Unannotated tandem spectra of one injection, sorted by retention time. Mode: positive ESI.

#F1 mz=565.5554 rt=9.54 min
248.289:2 266.281:4 267.252:2 282.301:47 283.282:100 284.293:49 285.013:1

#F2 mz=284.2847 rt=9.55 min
114.145:2 150.181:3 164.209:3 178.203:3 185.232:3 192.193:2 227.271:3 248.266:65 266.284:100 267.226:3

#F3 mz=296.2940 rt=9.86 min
128.091:34 142.103:36 156.128:33 170.130:36 198.156:33 212.183:34 226.190:33 247.224:100 265.189:76 296.291:98

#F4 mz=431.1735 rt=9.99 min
161.014:94 179.120:21 225.029:57 311.266:56 312.360:10 319.030:51 320.868:19 335.135:23 375.095:100 413.226:28

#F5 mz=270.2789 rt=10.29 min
116.019:6 183.972:6 211.113:10 211.949:20 224.181:7 228.176:100 235.199:7 251.174:7 252.213:61 253.166:31

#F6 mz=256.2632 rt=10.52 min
88.107:17 97.124:18 172.186:22 196.106:28 197.079:24 214.199:26 214.921:20 229.179:19 238.255:100 239.211:50

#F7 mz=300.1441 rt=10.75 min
169.163:32 199.150:32 228.171:26 239.302:27 240.092:51 242.116:31 244.302:39 245.301:40 281.293:28 283.315:100

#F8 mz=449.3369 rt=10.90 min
243.022:13 290.263:17 291.274:12 329.288:12 389.283:19 393.199:13 417.182:18 430.305:18 431.334:100 432.291:24

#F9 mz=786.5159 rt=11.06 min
184.139:15 350.220:54 433.463:24 568.348:100 701.408:49 704.414:8 726.490:13 728.504:18 768.501:13 769.517:20

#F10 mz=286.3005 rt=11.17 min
88.157:6 102.173:5 284.569:100

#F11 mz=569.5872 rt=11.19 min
193.206:2 197.923:1 227.245:2 284.295:53 285.298:100 286.301:52 398.357:1 402.839:1 428.362:2 514.266:1

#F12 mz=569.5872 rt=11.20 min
284.316:60 285.291:100 286.274:54 427.862:3 477.445:11 509.241:3 511.054:2 550.768:3 551.467:8 552.631:4

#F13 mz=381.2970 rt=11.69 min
211.146:7 291.226:37 296.050:6 307.214:6 309.285:100 321.250:7 323.013:11 345.174:7 362.299:11 363.305:69

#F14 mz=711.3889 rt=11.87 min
128.954:6 133.086:14 257.925:5 283.109:10 339.173:5 401.199:5 597.260:5 625.418:45 626.419:100 653.334:14

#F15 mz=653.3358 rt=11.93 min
339.168:5 353.087:5 369.150:4 383.229:4 391.056:24 447.126:100 541.283:5 597.231:88 621.401:5 622.294:5

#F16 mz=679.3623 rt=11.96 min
222.011:9 446.226:7 500.371:8 619.419:21 620.182:9 621.293:100 622.322:14 657.509:9 661.432:52 662.593:58

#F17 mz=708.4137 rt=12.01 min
304.331:5 545.416:5 588.506:6 621.502:55 622.390:100 623.051:4 648.606:5 690.499:10 691.612:5 700.262:9

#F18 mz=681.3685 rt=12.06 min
500.524:20 518.578:8 561.536:9 596.282:9 621.421:43 622.444:100 625.299:23 639.315:9 651.490:8 663.432:15

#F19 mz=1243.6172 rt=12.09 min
433.190:2 434.444:2 509.616:3 510.274:3 566.135:5 621.370:61 622.415:100 623.462:75 1127.103:2 1158.588:6

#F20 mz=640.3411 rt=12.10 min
387.229:5 388.228:4 433.114:15 434.202:6 554.891:2 567.479:3 579.581:2 584.168:17 623.357:100 624.129:2

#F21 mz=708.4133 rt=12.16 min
420.190:16 506.996:14 605.152:16 621.376:72 622.321:100 623.914:15 625.784:29 648.568:18 690.303:17 691.506:30

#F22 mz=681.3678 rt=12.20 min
262.285:22 500.543:54 501.476:18 595.912:36 598.931:24 618.478:19 621.166:86 622.255:100 663.316:34 673.119:32

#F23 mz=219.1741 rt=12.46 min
57.064:24 135.160:5 159.142:12 160.082:2 161.184:9 163.135:100 178.162:9 183.172:4 201.200:10 203.174:13

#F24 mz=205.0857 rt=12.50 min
150.890:22 158.979:39 164.921:100 180.801:23 187.031:66 205.087:51

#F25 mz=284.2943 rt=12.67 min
150.162:2 200.171:2 213.270:3 227.175:3 248.241:30 249.257:11 265.290:3 266.261:58 267.273:20 284.298:100

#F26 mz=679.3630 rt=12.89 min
594.525:7 597.122:8 618.599:9 619.395:17 620.370:6 621.481:26 623.445:9 660.588:16 661.443:100 662.505:96

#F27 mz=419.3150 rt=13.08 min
71.081:9 85.114:28 113.154:6 127.103:89 141.150:5 149.021:7 261.143:6 275.157:100 289.169:7 293.133:33

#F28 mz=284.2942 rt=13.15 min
88.121:4 157.142:4 178.173:3 199.070:3 213.175:4 248.233:53 249.248:20 265.274:4 266.217:100 267.221:45

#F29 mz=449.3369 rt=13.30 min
141.078:33 142.184:28 290.125:45 291.179:29 390.887:39 393.015:41 395.416:66 413.388:42 417.153:28 431.464:100

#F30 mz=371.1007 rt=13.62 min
128.953:2 133.065:3 149.045:6 266.999:90 268.978:3 281.051:12 285.010:92 299.062:5 339.039:5 355.070:100

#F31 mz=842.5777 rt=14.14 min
530.271:27 684.354:23 722.547:41 726.499:40 756.986:100 757.925:34 783.521:83 784.454:62 785.257:25 823.780:30

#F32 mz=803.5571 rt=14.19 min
203.207:7 219.162:100 220.145:71 221.224:17 674.305:3 729.693:4 730.473:10 784.705:9 786.006:33 786.631:45

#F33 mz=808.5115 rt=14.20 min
152.007:14 219.175:8 241.157:8 370.174:33 371.177:26 372.180:5 588.341:10 589.345:26 590.348:10 808.515:100

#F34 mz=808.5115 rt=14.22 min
370.323:48 371.233:32 372.206:4 588.523:42 589.378:100 590.265:17

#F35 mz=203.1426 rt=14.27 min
119.096:33 121.093:41 131.113:21 133.117:64 143.083:64 145.141:27 161.112:85 185.219:100 187.131:20 188.222:61

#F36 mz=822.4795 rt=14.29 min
300.187:3 386.107:12 518.231:12 604.257:100 737.412:5 762.478:8 763.552:9 766.385:37 804.567:7 805.627:4

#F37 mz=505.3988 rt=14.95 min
420.236:3 433.330:2 445.302:3 447.288:2 460.863:2 469.336:3 487.366:17 488.399:4 496.906:15 505.406:100

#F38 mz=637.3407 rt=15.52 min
255.078:2 281.130:4 311.141:9 337.193:5 367.204:14 375.112:6 385.214:3 431.175:35 432.179:2 637.342:100

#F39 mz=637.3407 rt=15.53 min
311.146:4 337.234:4 353.168:6 367.201:12 375.095:40 385.218:5 417.159:4 431.152:100 581.239:5 637.345:37

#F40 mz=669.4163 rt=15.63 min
469.371:5 584.168:5 586.957:11 606.129:6 609.399:13 610.507:7 611.468:100 650.956:13 651.695:15 652.534:6

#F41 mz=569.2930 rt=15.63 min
345.044:1 401.107:19 457.169:100 513.232:16

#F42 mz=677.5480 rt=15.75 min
125.000:2 184.073:100 185.077:28 186.078:12

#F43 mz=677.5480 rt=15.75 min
184.012:100 184.966:21 186.013:3 658.520:11 659.529:3

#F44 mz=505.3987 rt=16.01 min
422.911:6 433.333:8 445.271:10 446.319:8 447.283:20 487.256:58 488.355:11 489.133:7 495.947:12 497.058:100

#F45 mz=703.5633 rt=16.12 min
184.085:100 184.985:20 186.021:3 684.621:12 685.608:4

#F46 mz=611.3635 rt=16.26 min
443.178:16 444.181:7 499.240:100 500.243:52 501.246:3 555.303:25 556.306:15 611.365:2

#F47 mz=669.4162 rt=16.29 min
386.416:2 387.407:1 406.296:1 544.550:4 555.360:4 587.218:3 609.537:1 611.355:100 612.179:1 633.339:2

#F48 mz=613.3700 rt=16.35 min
443.180:1 444.181:8 445.183:9 499.238:6 500.243:45 501.246:100 556.305:5 557.308:26 613.372:2

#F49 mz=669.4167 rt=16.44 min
306.992:3 311.180:5 349.096:3 578.878:4 581.951:7 609.484:3 611.392:100 613.632:5 638.656:9 651.552:8

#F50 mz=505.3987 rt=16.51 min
291.277:6 393.264:7 433.474:19 445.338:12 447.168:16 463.306:6 486.395:7 487.394:38 488.248:14 496.986:100

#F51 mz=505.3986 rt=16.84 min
299.366:6 317.337:4 375.454:4 393.298:7 415.372:6 433.357:26 447.251:9 487.262:36 488.307:6 496.894:100

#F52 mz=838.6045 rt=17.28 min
478.361:5 524.407:12 653.604:47 655.503:6 775.533:6 778.713:100 779.557:27 780.599:67 802.607:24 803.702:12

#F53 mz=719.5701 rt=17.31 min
184.023:100 185.037:1 595.457:29 701.519:18

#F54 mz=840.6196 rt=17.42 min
502.321:12 599.628:4 657.568:17 770.653:2 780.557:11 781.519:31 782.622:100 804.691:19 805.664:14 822.671:5

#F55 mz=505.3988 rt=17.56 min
265.276:13 381.412:10 420.907:10 433.417:13 445.322:21 447.373:17 487.461:74 488.395:26 496.828:100 497.473:13

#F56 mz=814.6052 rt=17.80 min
104.107:2 124.999:3 146.982:4 184.073:100 478.331:6 500.313:13 592.868:2 631.418:4 673.509:3 796.576:9

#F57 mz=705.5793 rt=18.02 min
184.065:100 184.999:20 186.029:2 686.626:13 687.587:4

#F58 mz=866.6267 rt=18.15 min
523.493:3 683.406:3 806.542:5 807.468:18 808.613:100 828.468:9 829.457:3 831.676:3 848.617:14 849.619:4

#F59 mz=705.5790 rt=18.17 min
184.064:100 185.024:20 186.063:2 686.617:13 687.645:3

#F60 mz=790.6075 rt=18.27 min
184.043:100 504.313:2 524.251:8 526.349:3 610.548:5 649.493:11 661.966:3 731.498:5 732.560:15 754.598:4

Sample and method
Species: Homo sapiens
Study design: Plasma lipidomics of two patient cohorts sampled before and one hour after an intervention: exercise treadmill testing or a planned myocardial infarction. Each patient serves as their own control.
Sample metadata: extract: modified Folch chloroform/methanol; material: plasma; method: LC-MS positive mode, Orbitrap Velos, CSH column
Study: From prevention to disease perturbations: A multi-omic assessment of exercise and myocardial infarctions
